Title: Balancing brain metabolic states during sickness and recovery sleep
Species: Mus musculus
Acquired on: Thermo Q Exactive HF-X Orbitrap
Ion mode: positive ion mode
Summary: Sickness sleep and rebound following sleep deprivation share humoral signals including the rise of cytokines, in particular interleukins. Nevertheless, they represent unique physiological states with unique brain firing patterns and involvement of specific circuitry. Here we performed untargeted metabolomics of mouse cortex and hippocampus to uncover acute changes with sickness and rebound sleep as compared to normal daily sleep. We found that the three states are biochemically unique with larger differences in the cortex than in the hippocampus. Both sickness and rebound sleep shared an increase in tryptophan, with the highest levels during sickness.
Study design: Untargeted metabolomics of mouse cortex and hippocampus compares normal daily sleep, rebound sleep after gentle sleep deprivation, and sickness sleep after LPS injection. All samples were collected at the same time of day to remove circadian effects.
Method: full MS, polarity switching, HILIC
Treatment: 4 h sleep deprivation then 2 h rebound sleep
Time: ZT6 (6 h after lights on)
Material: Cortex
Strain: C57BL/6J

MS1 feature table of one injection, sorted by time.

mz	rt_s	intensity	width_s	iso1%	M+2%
278.124	593	6.4e5	10	-	-
851.093	593	5.9e5	4	-	-
231.026	593	4.0e5	10	-	-
180.087	593	4.0e5	10	-	-
186.078	593	4.0e5	11	-	-
148.060	594	4.6e6	21	-	-
102.128	594	1.4e6	92	-	-
353.114	594	1.4e6	7	13	-
271.105	594	7.0e5	10	-	-
466.020	594	6.5e5	6	-	-
200.076	594	3.4e5	10	-	-
107.085	594	3.1e5	46	-	-
125.071	596	1.8e6	56	-	-
706.102	596	7.5e5	6	-	-
212.119	596	5.6e5	12	-	-
143.023	596	3.8e5	11	-	-
600.028	596	3.7e5	8	-	-
565.083	597	2.3e6	7	-	-
247.129	597	2.3e6	8	10	-
212.101	597	7.5e5	57	-	-
422.978	597	6.0e5	6	-	-
663.059	597	4.4e5	4	-	-
131.118	597	3.1e5	72	-	-
730.046	597	3.0e5	6	-	-
176.971	598	3.3e6	31	-	-
589.028	598	1.1e6	6	-	-
221.077	598	5.3e5	13	-	-
305.027	598	5.1e5	11	-	-
459.009	598	4.8e5	13	-	-
448.010	598	4.2e5	4	-	-
687.005	598	4.1e5	7	-	-
545.987	599	1.9e6	7	8	-
379.936	599	6.1e5	17	-	-
502.944	600	2.8e6	8	5	-
142.029	600	8.5e5	10	14	108
142.023	600	7.9e5	9	-	-
240.003	600	3.9e5	8	-	-
486.984	600	3.0e5	8	-	-
476.092	600	2.9e5	8	-	-
248.087	601	5.5e5	11	-	-
